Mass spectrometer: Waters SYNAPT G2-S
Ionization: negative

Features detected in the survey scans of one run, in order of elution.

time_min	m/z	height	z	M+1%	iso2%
2.45	254.917	1.3e3	-	-	-
2.45	256.911	5.6e2	-	-	-
2.45	570.892	4.9e2	-	-	-
2.45	496.887	4.8e2	-	-	-
2.45	248.900	4.5e2	-	-	-
2.45	344.935	2.7e2	-	-	-
2.47	546.832	3.4e2	-	-	-
2.48	466.888	8.2e2	-	-	-
2.48	322.908	6.7e2	-	-	-
2.48	602.863	5.9e2	-	-	-
2.48	822.788	4.5e2	-	-	-
2.48	602.821	4.1e2	-	-	-
2.48	230.955	3.9e2	-	-	-
2.48	818.782	3.6e2	-	-	-
2.48	520.853	2.8e2	-	-	-
2.50	244.884	5.1e2	-	-	-
2.50	421.810	3.4e2	-	-	-
2.50	476.838	3.2e2	-	-	-
2.50	489.799	2.8e2	-	-	-
2.50	608.841	2.7e2	-	-	-
2.52	292.926	1.2e3	-	-	-
2.52	534.879	4.3e2	-	-	-
2.52	646.854	2.6e2	-	-	-
2.53	529.948	4.1e2	-	-	-
2.53	588.844	3.3e2	-	-	-
2.53	744.782	2.6e2	-	-	-
2.53	386.938	2.5e2	-	-	-
2.53	167.919	2.4e2	-	-	-
2.53	744.804	2.4e2	-	-	-
2.55	292.987	6.8e2	-	-	-
2.55	390.886	3.7e2	-	-	-
2.55	748.785	3.4e2	-	-	-
2.55	542.824	3.2e2	-	-	-
2.55	676.828	3.0e2	-	-	-
2.55	682.805	2.8e2	-	-	-
2.55	428.961	2.7e2	-	-	-
2.57	680.800	3.8e2	-	-	-
2.60	550.845	5.4e2	-	-	-
2.60	162.968	5.4e2	-	-	-
2.60	458.893	3.5e2	-	-	-
2.60	148.957	3.1e2	-	-	-
2.60	86.976	3.1e2	-	-	-
2.60	770.773	3.0e2	-	-	-
2.61	692.828	3.5e2	-	-	-
2.61	520.866	3.4e2	-	-	-
2.61	368.890	3.1e2	-	-	-
2.61	736.788	3.0e2	-	-	-
2.63	724.870	7.8e2	-	-	-
2.63	687.814	3.1e2	-	-	-
2.63	176.960	2.7e2	-	-	-
2.63	529.790	2.6e2	-	-	-
2.65	664.833	4.5e2	-	-	-
2.65	589.900	4.1e2	-	-	-
2.65	712.834	2.5e2	-	-	-
2.65	558.886	2.4e2	-	-	-
2.67	906.746	3.4e2	-	-	-
2.67	750.793	3.2e2	-	-	-
2.67	746.776	2.9e2	-	-	-
2.68	374.904	4.6e2	-	-	-
2.68	248.901	4.4e2	-	-	-
2.68	482.854	3.6e2	-	-	-
2.68	634.799	3.0e2	-	-	-
2.68	194.940	2.6e2	-	-	-
2.70	366.929	1.1e3	-	-	-
2.70	172.958	7.3e2	-	-	-
2.70	858.802	3.3e2	-	-	-
2.70	812.800	3.2e2	-	-	-
2.70	330.840	3.2e2	-	-	-
2.72	200.881	2.7e2	-	-	-
2.73	534.875	7.2e2	-	-	-
2.73	460.872	5.5e2	-	-	-
2.73	542.818	2.9e2	-	-	-
2.73	776.794	2.5e2	-	-	-
2.75	206.898	4.5e2	-	-	-
2.75	321.857	4.4e2	-	-	-
2.75	754.803	4.3e2	-	-	-
2.75	670.849	3.5e2	-	-	-
2.78	342.874	5.9e2	-	-	-
2.78	619.920	3.1e2	-	-	-
2.78	476.842	3.1e2	-	-	-
2.78	458.888	3.1e2	-	-	-
2.78	239.870	2.9e2	-	-	-
2.80	456.899	1.2e3	-	-	-
2.80	700.809	3.2e2	-	-	-
2.80	616.830	2.8e2	-	-	-
2.80	852.765	2.5e2	-	-	-
2.81	435.855	4.3e2	-	-	-
2.81	344.997	2.7e2	-	-	-
2.81	226.966	2.6e2	-	-	-
2.83	610.808	4.4e2	-	-	-
2.85	342.872	6.8e2	-	-	-
2.85	494.911	5.3e2	-	-	-
2.85	376.908	3.0e2	-	-	-
2.87	410.858	4.8e2	-	-	-
2.87	676.828	3.1e2	-	-	-
2.87	602.848	2.7e2	-	-	-
2.87	598.846	2.6e2	-	-	-
2.88	162.955	3.4e2	-	-	-
2.88	616.820	3.0e2	-	-	-
2.88	300.902	2.7e2	-	-	-
2.88	323.219	2.6e2	-	-	-
2.88	942.755	2.5e2	-	-	-
2.90	475.836	4.2e2	-	-	-
2.90	340.868	4.0e2	-	-	-
2.90	248.909	3.0e2	-	-	-
2.90	234.870	2.6e2	-	-	-
2.90	864.819	2.6e2	-	-	-
2.92	458.879	4.5e2	-	-	-
2.92	520.864	4.1e2	-	-	-
2.92	260.930	3.7e2	-	-	-
2.92	326.902	3.2e2	-	-	-
2.92	306.937	3.1e2	-	-	-
2.93	654.850	8.1e2	-	-	-
2.93	240.929	4.5e2	-	-	-
2.93	262.927	4.4e2	-	-	-
2.93	670.814	4.1e2	-	-	-
2.93	358.935	3.8e2	-	-	-
2.93	214.913	3.0e2	-	-	-
2.96	502.907	5.1e2	-	-	-
2.96	728.851	4.5e2	-	-	-
2.96	211.908	2.7e2	-	-	-
2.98	612.807	3.4e2	-	-	-
2.98	530.863	3.0e2	-	-	-
2.98	234.874	3.0e2	-	-	-
3.00	453.925	6.5e2	-	-	-
3.00	806.788	3.4e2	-	-	-
3.00	578.873	3.0e2	-	-	-
3.00	476.838	2.5e2	-	-	-
3.01	412.863	3.3e2	-	-	-
3.01	354.897	2.5e2	-	-	-
3.03	321.857	4.1e2	-	-	-
3.03	308.892	3.8e2	-	-	-
3.03	614.818	3.3e2	-	-	-
3.03	608.839	2.8e2	-	-	-
3.03	86.977	2.7e2	-	-	-
3.05	254.927	5.4e2	-	-	-
3.05	678.799	3.1e2	-	-	-
3.05	390.901	2.5e2	-	-	-
3.07	602.862	5.8e2	-	-	-
3.07	344.876	3.2e2	-	-	-
3.07	912.754	3.1e2	-	-	-
3.07	529.951	2.9e2	-	-	-
3.08	154.960	4.0e2	-	-	-
3.08	744.813	3.5e2	-	-	-
3.08	320.925	3.2e2	-	-	-
3.08	587.856	2.9e2	-	-	-
3.08	232.938	2.9e2	-	-	-
3.08	286.969	2.8e2	-	-	-
3.08	316.890	2.6e2	-	-	-
3.08	522.913	2.5e2	-	-	-
3.10	507.808	3.3e2	-	-	-
3.10	598.851	3.3e2	-	-	-
3.10	134.960	2.5e2	-	-	-
3.12	512.852	7.5e2	-	-	-
3.12	748.785	3.0e2	-	-	-
3.12	796.766	2.8e2	-	-	-
3.12	156.894	2.8e2	-	-	-
3.15	398.901	7.2e2	-	-	-
3.15	244.888	4.4e2	-	-	-
3.15	818.779	2.9e2	-	-	-
3.16	828.803	3.5e2	-	-	-
3.16	760.818	3.4e2	-	-	-
3.16	176.961	3.1e2	-	-	-
3.16	529.790	3.0e2	-	-	-
3.16	279.233	2.8e2	-	-	-
3.16	548.838	2.7e2	-	-	-
3.16	476.840	2.5e2	-	-	-
3.16	416.895	2.5e2	-	-	-
3.18	452.875	3.1e2	-	-	-
3.18	578.866	3.0e2	-	-	-
3.18	104.954	2.9e2	-	-	-
3.20	502.900	7.1e2	-	-	-
3.20	542.825	2.6e2	-	-	-
3.20	594.849	2.6e2	-	-	-
3.20	822.793	2.5e2	-	-	-
3.21	521.913	5.3e2	-	-	-
3.21	562.897	3.9e2	-	-	-
3.21	234.871	3.2e2	-	-	-
3.23	478.845	3.7e2	-	-	-
3.23	786.843	2.7e2	-	-	-
3.25	208.961	5.3e2	-	-	-
3.25	388.912	5.3e2	-	-	-
3.25	612.813	3.8e2	-	-	-
3.25	232.915	2.7e2	-	-	-
3.25	256.955	2.7e2	-	-	-
3.27	596.842	6.9e2	-	-	-
3.27	162.894	5.0e2	-	-	-
3.27	451.884	4.1e2	-	-	-
3.27	181.977	3.8e2	-	-	-
3.27	528.826	3.0e2	-	-	-
3.27	626.875	2.9e2	-	-	-
3.27	248.901	2.8e2	-	-	-
3.27	774.784	2.7e2	-	-	-
3.27	290.891	2.4e2	-	-	-
3.28	502.895	5.9e2	-	-	-
3.28	254.928	2.6e2	-	-	-
3.30	515.896	2.9e2	-	-	-
3.30	836.753	2.6e2	-	-	-
3.33	243.947	4.0e2	-	-	-
3.33	244.888	3.4e2	-	-	-
3.33	347.003	3.2e2	-	-	-
3.33	129.055	3.1e2	-	-	-
3.33	806.787	3.1e2	-	-	-
3.33	507.803	2.6e2	-	-	-
3.33	428.891	2.5e2	-	-	-
3.33	542.818	2.4e2	-	-	-
3.35	534.841	5.3e2	-	-	-
3.35	604.870	4.4e2	-	-	-
3.35	630.882	4.0e2	-	-	-
3.35	376.880	3.5e2	-	-	-
3.35	210.904	2.9e2	-	-	-
3.35	732.816	2.9e2	-	-	-
3.35	702.785	2.9e2	-	-	-
3.35	344.997	2.6e2	-	-	-
3.36	526.861	4.6e2	-	-	-
3.36	864.821	3.1e2	-	-	-
3.38	644.849	4.0e2	-	-	-
3.38	550.845	3.7e2	-	-	-
3.38	488.893	3.6e2	-	-	-
3.38	520.870	2.9e2	-	-	-
3.38	556.857	2.7e2	-	-	-
3.38	228.892	2.5e2	-	-	-
3.38	444.892	2.4e2	-	-	-
3.40	660.861	6.0e2	-	-	-
3.40	322.910	5.8e2	-	-	-
3.40	564.867	3.6e2	-	-	-
3.40	890.773	2.9e2	-	-	-
3.40	454.927	2.6e2	-	-	-
3.40	258.917	2.6e2	-	-	-
3.40	619.826	2.6e2	-	-	-
3.41	434.905	3.4e2	-	-	-
3.41	212.979	3.2e2	-	-	-
3.43	318.953	4.1e2	-	-	-
3.43	589.901	3.7e2	-	-	-
3.43	300.910	2.6e2	-	-	-
3.45	167.033	1.1e3	-	-	-
3.45	235.020	9.7e2	-	-	-
3.45	370.994	5.4e2	-	-	-
3.45	648.828	4.4e2	-	-	-
3.45	271.874	4.3e2	-	-	-
3.45	546.835	3.2e2	-	-	-
3.45	186.938	2.7e2	-	-	-
3.45	529.953	2.5e2	-	-	-
3.47	274.885	9.0e2	-	-	-
3.47	252.937	2.9e2	-	-	-
3.47	306.938	2.7e2	-	-	-
3.47	160.976	2.5e2	-	-	-
3.47	566.814	2.5e2	-	-	-
3.48	308.891	5.0e2	-	-	-
3.48	570.889	4.1e2	-	-	-
3.48	476.836	3.8e2	-	-	-
3.48	594.852	2.6e2	-	-	-
3.51	213.964	5.9e2	-	-	-
3.51	612.807	3.1e2	-	-	-
3.51	608.840	3.1e2	-	-	-
3.53	330.914	9.4e2	-	-	-
3.53	670.845	4.0e2	-	-	-
3.53	858.804	3.8e2	-	-	-
3.53	754.800	3.3e2	-	-	-
3.53	687.814	2.9e2	-	-	-
3.53	452.877	2.8e2	-	-	-
3.53	578.868	2.6e2	-	-	-
3.53	344.936	2.6e2	-	-	-
3.55	385.871	2.7e2	-	-	-
3.55	542.842	2.6e2	-	-	-
3.55	528.823	2.5e2	-	-	-
3.56	618.828	6.0e2	-	-	-
3.56	410.858	3.4e2	-	-	-
3.56	237.871	3.0e2	-	-	-
3.56	484.881	2.8e2	-	-	-
3.58	280.967	5.1e2	-	-	-
3.58	262.927	4.0e2	-	-	-
3.58	104.954	3.9e2	-	-	-
3.58	612.814	3.3e2	-	-	-
3.58	548.835	3.1e2	-	-	-
3.58	376.086	2.7e2	-	-	-
3.60	564.874	3.4e2	-	-	-
3.60	254.906	3.3e2	-	-	-
3.60	732.819	2.9e2	-	-	-
3.61	692.833	4.0e2	-	-	-
3.61	614.819	3.3e2	-	-	-
3.61	655.845	3.0e2	-	-	-
3.61	476.844	2.9e2	-	-	-
3.61	682.806	2.8e2	-	-	-
3.63	250.965	5.1e2	-	-	-
3.63	167.033	3.8e2	-	-	-
3.63	248.907	3.4e2	-	-	-
3.63	566.816	3.1e2	-	-	-
3.63	344.874	2.6e2	-	-	-
3.65	243.880	1.3e3	-	-	-
3.65	507.808	3.0e2	-	-	-
3.65	712.835	2.5e2	-	-	-
3.69	190.928	3.0e2	-	-	-
3.71	550.841	6.6e2	-	-	-
3.71	580.840	6.3e2	-	-	-
3.71	744.815	3.1e2	-	-	-
3.71	526.868	3.0e2	-	-	-
3.71	354.924	2.9e2	-	-	-
3.71	328.904	2.9e2	-	-	-
3.71	322.893	2.8e2	-	-	-
3.73	728.847	5.2e2	-	-	-
3.73	460.872	4.9e2	-	-	-
3.73	390.894	4.5e2	-	-	-
3.73	246.920	4.3e2	-	-	-
3.73	648.820	4.2e2	-	-	-
3.73	812.805	3.5e2	-	-	-
3.73	232.936	3.4e2	-	-	-
3.73	618.821	2.9e2	-	-	-
3.73	520.866	2.8e2	-	-	-
3.73	187.006	2.8e2	-	-	-
3.73	412.863	2.7e2	-	-	-
3.73	292.891	2.5e2	-	-	-
3.73	380.920	2.4e2	-	-	-
3.73	666.820	2.4e2	-	-	-
3.75	664.831	3.7e2	-	-	-
3.75	630.887	2.5e2	-	-	-
3.76	822.794	3.5e2	-	-	-
3.76	519.871	3.3e2	-	-	-
3.76	587.858	3.1e2	-	-	-
3.76	612.814	3.1e2	-	-	-
3.76	476.838	2.8e2	-	-	-
3.78	444.890	4.3e2	-	-	-
3.78	482.854	3.9e2	-	-	-
3.78	336.854	2.9e2	-	-	-
3.78	210.905	2.9e2	-	-	-
3.80	468.894	2.9e2	-	-	-
3.80	234.932	2.8e2	-	-	-
3.80	400.907	2.5e2	-	-	-
3.81	453.925	5.7e2	-	-	-
3.81	624.844	3.9e2	-	-	-
3.81	176.960	3.6e2	-	-	-
3.81	588.841	2.8e2	-	-	-
3.81	734.799	2.6e2	-	-	-
3.81	610.805	2.6e2	-	-	-
3.81	583.885	2.5e2	-	-	-
3.83	89.024	4.2e2	-	-	-
3.83	268.868	3.8e2	-	-	-
3.83	376.877	3.1e2	-	-	-
3.83	616.822	3.1e2	-	-	-
3.83	624.868	2.8e2	-	-	-
3.83	156.895	2.5e2	-	-	-
3.85	864.821	3.4e2	-	-	-
3.88	716.812	4.3e2	-	-	-
3.88	148.957	3.1e2	-	-	-
3.89	654.843	1.2e3	-	-	-
3.89	578.867	3.6e2	-	-	-
3.89	458.877	3.2e2	-	-	-
3.91	434.915	8.4e2	-	-	-
3.91	440.888	6.8e2	-	-	-
3.91	521.911	5.0e2	-	-	-
3.91	566.812	3.2e2	-	-	-
3.91	258.916	2.8e2	-	-	-
3.91	754.795	2.7e2	-	-	-
3.91	160.977	2.7e2	-	-	-
3.91	232.938	2.7e2	-	-	-
3.91	634.794	2.6e2	-	-	-
3.91	860.840	2.5e2	-	-	-
3.93	838.756	2.8e2	-	-	-
3.93	428.959	2.7e2	-	-	-
3.93	376.084	2.6e2	-	-	-
3.93	252.937	2.4e2	-	-	-
3.95	650.870	7.3e2	-	-	-
3.95	750.786	4.1e2	-	-	-
3.95	702.787	3.8e2	-	-	-
3.95	358.937	3.7e2	-	-	-
3.95	602.822	3.1e2	-	-	-
3.95	214.913	3.1e2	-	-	-
3.95	228.892	2.6e2	-	-	-
3.96	132.927	3.3e2	-	-	-
3.96	598.846	3.1e2	-	-	-
3.96	558.885	2.8e2	-	-	-
3.96	528.824	2.6e2	-	-	-
3.96	676.795	2.4e2	-	-	-
3.98	684.808	3.6e2	-	-	-
3.98	121.030	2.4e2	-	-	-
4.00	254.906	3.5e2	-	-	-
4.00	708.801	3.1e2	-	-	-
4.00	460.867	3.0e2	-	-	-
4.00	890.775	2.9e2	-	-	-
4.02	580.836	5.0e2	-	-	-
4.02	610.811	3.1e2	-	-	-
4.03	208.961	6.4e2	-	-	-
4.03	308.917	4.6e2	-	-	-
4.03	195.912	3.8e2	-	-	-
4.03	468.891	3.1e2	-	-	-
4.03	744.817	2.8e2	-	-	-
4.03	620.853	2.6e2	-	-	-
4.06	311.934	3.5e2	-	-	-
4.06	300.903	3.1e2	-	-	-
4.06	239.871	3.0e2	-	-	-
4.06	458.884	2.5e2	-	-	-
4.08	416.894	3.0e2	-	-	-
4.10	738.799	3.6e2	-	-	-
4.11	512.854	7.7e2	-	-	-
4.11	722.831	6.5e2	-	-	-
4.11	170.944	3.6e2	-	-	-
4.11	410.858	3.6e2	-	-	-
4.11	748.787	2.8e2	-	-	-
4.11	451.886	2.4e2	-	-	-
4.13	388.911	5.0e2	-	-	-
